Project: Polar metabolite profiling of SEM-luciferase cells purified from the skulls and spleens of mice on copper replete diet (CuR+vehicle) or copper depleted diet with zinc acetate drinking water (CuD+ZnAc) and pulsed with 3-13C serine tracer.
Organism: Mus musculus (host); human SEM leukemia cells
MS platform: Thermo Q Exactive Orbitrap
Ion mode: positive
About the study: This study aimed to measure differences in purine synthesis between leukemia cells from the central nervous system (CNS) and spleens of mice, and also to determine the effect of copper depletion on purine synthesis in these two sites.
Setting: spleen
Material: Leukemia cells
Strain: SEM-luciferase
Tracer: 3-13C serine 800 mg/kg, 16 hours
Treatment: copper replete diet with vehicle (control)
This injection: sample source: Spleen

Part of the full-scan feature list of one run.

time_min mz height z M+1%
10.21 286.239 5.1e5 - -
10.21 200.127 1.5e5 - -
10.21 382.045 1.4e5 - -
10.21 287.030 1.3e5 - -
10.21 189.195 1.1e5 - -
10.21 171.005 1.1e5 - -
10.21 162.008 9.8e4 - -
10.21 411.091 9.4e4 - -
10.21 118.090 8.9e4 - -
10.23 184.027 1.4e5 - -
10.23 204.121 1.3e5 - -
10.23 432.362 1.1e5 - -
10.23 185.183 1.1e5 - -
10.23 187.180 1.1e5 - -
10.23 198.112 9.2e4 - -
10.25 165.018 1.2e5 - -
10.25 358.351 1.2e5 - -
10.25 295.142 1.1e5 - -
10.25 289.239 1.1e5 - -
10.27 219.002 2.2e5 - -
10.27 290.231 1.1e5 - -
10.28 324.203 1.6e5 - -
10.28 305.039 1.5e5 - -
10.28 237.011 1.4e5 - -
10.30 378.084 1.3e5 - -
10.32 205.080 3.2e5 - -
10.32 388.011 1.7e5 - -
10.32 319.050 1.3e5 - -
10.32 172.188 9.1e4 - -
10.34 273.029 4.9e5 - -
10.34 313.018 1.5e5 - -
10.34 210.111 1.1e5 - -
10.34 554.045 1.0e5 - -
10.34 185.091 9.9e4 - -
10.34 120.080 8.8e4 - -
10.36 141.050 9.7e4 - -
10.38 252.987 6.3e5 - -
10.38 360.124 1.4e5 - -
10.38 124.039 1.4e5 - -
10.38 120.044 1.0e5 - -
10.40 231.007 3.5e5 - -
10.42 303.036 4.1e5 - -
10.42 181.008 3.7e5 - -
10.42 393.990 1.9e5 - -
10.42 269.203 1.5e5 - -
10.42 650.434 1.5e5 - -
10.42 403.063 1.2e5 - -
10.42 170.081 9.9e4 - -
10.42 228.119 9.8e4 - -
10.42 306.070 9.7e4 - -
10.44 708.048 9.0e5 1 26
10.44 186.015 3.4e5 - -
10.44 437.067 3.2e5 - -
10.44 610.993 2.5e5 - -
10.44 730.031 2.5e5 - -
10.44 184.081 2.1e5 - -
10.44 418.999 1.4e5 - -
10.44 346.108 1.3e5 - -
10.44 277.190 1.1e5 - -
10.44 214.142 1.1e5 - -
10.44 96.080 1.1e5 - -
10.44 365.088 9.1e4 - -
10.46 363.075 3.4e5 - -
10.46 274.964 1.7e5 - -
10.46 404.959 1.3e5 - -
10.46 188.127 1.3e5 - -
10.46 109.101 1.0e5 - -
10.46 381.083 8.5e4 - -
10.48 567.028 1.0e6 1 22
10.48 604.983 2.0e5 - -
10.48 150.112 1.4e5 - -
10.48 356.263 1.2e5 - -
10.48 154.086 1.1e5 - -
10.48 158.117 1.1e5 - -
10.48 380.318 9.8e4 - -
10.50 191.066 5.3e5 - -
10.50 333.079 2.9e5 - -
10.50 307.021 1.8e5 - -
10.50 403.096 1.3e5 - -
10.50 227.063 1.2e5 - -
10.52 739.961 5.4e5 1 29
10.52 428.360 4.0e5 - -
10.52 759.944 2.9e5 - -
10.52 768.937 2.4e5 - -
10.52 734.028 2.1e5 - -
10.52 292.972 1.5e5 - -
10.52 200.040 1.3e5 - -
10.52 189.195 1.2e5 - -
10.52 473.235 1.2e5 - -
10.52 135.080 1.1e5 - -
10.52 213.158 1.1e5 - -
10.52 185.183 8.3e4 - -
10.53 262.043 1.2e6 - -
10.53 164.127 2.4e5 - -
10.53 432.362 1.6e5 - -
10.53 200.183 1.4e5 - -
10.53 436.317 1.3e5 - -
10.53 267.188 1.1e5 - -
10.53 209.043 8.3e4 - -
10.55 213.097 4.2e5 - -
10.55 725.892 3.4e5 - -
10.55 165.050 3.2e5 - -
10.55 210.111 1.2e5 - -
10.55 191.163 1.2e5 - -
10.55 703.542 1.0e5 - -
10.57 124.041 2.7e5 - -
10.57 381.063 1.7e5 - -
10.57 199.143 1.4e5 - -
10.57 353.308 1.3e5 - -
10.57 123.080 1.3e5 - -
10.57 113.034 1.1e5 - -
10.57 185.091 1.1e5 - -
10.59 152.056 6.5e5 - -
10.59 721.966 1.7e5 - -
10.59 112.075 1.3e5 - -
10.61 382.059 6.9e5 - -
10.61 97.028 4.8e5 - -
10.61 203.006 3.7e5 - -
10.61 125.037 2.8e5 - -
10.61 366.078 2.8e5 - -
10.61 97.026 2.5e5 - -
10.61 893.002 2.4e5 - -
10.61 633.960 2.0e5 - -
10.61 296.018 1.9e5 - -
10.61 871.032 1.9e5 - -
10.61 137.058 1.5e5 - -
10.61 468.360 1.5e5 - -
10.61 410.003 1.3e5 - -
10.61 426.068 1.3e5 - -
10.61 221.014 1.2e5 - -
10.61 796.510 1.0e5 - -
10.61 211.069 9.9e4 - -
10.63 648.988 1.2e6 1 23
10.63 391.025 7.9e5 1 17
10.63 467.976 4.9e5 1 32
10.63 524.997 4.8e5 - -
10.63 449.993 3.9e5 - -
10.63 567.894 3.6e5 - -
10.63 956.977 3.1e5 1 35
10.63 141.050 3.1e5 - -
10.63 214.089 2.9e5 - -
10.63 491.003 2.6e5 - -
10.63 386.028 2.6e5 - -
10.63 935.004 2.3e5 - -
10.63 82.013 2.1e5 - -
10.63 424.341 1.9e5 - -
10.63 413.371 1.7e5 - -
10.63 614.450 1.5e5 - -
10.63 489.332 1.3e5 - -
10.63 156.080 1.2e5 - -
10.63 553.026 1.1e5 - -
10.63 126.999 1.1e5 - -
10.63 102.091 1.1e5 - -
10.65 457.278 1.2e6 - -
10.65 933.948 5.9e5 1 48
10.65 911.978 5.9e5 1 36
10.65 270.140 5.5e5 - -
10.65 545.995 3.4e5 - -
10.65 176.037 3.2e5 - -
10.65 545.925 3.1e5 - -
10.65 649.898 3.0e5 - -
10.65 560.891 2.5e5 - -
10.65 601.917 2.4e5 - -
10.65 442.338 1.6e5 - -
10.65 569.022 1.5e5 - -
10.65 195.976 1.5e5 - -
10.65 178.950 1.3e5 - -
10.65 234.144 1.1e5 - -
10.65 230.170 1.0e5 - -
10.67 426.966 9.5e5 1 12
10.67 705.982 7.1e5 1 41
10.67 746.065 4.9e5 1 33
10.67 104.103 4.2e5 - -
10.67 222.109 1.5e5 - -
10.67 96.044 1.3e5 - -
10.67 420.296 1.3e5 - -
10.67 370.149 1.2e5 - -
10.67 263.068 1.0e5 - -
10.69 243.020 2.0e5 - -
10.69 194.084 1.7e5 - -
10.69 104.135 1.2e5 - -
10.71 247.088 3.4e5 - -
10.71 887.306 1.5e5 - -
10.71 567.935 1.3e5 - -
10.71 325.029 1.2e5 - -
10.73 137.065 7.1e5 - -
10.73 159.039 4.8e5 - -
10.73 205.116 4.2e5 - -
10.73 538.050 2.7e5 - -
10.73 260.189 1.9e5 - -
10.73 432.255 1.5e5 - -
10.73 204.121 1.4e5 - -
10.73 116.034 1.4e5 - -
10.73 140.070 1.2e5 - -
10.73 126.127 1.1e5 - -
10.75 261.029 3.0e5 - -
10.75 138.068 1.7e5 - -
10.75 463.045 1.2e5 - -
10.75 96.080 1.0e5 - -
10.76 89.115 2.4e5 - -
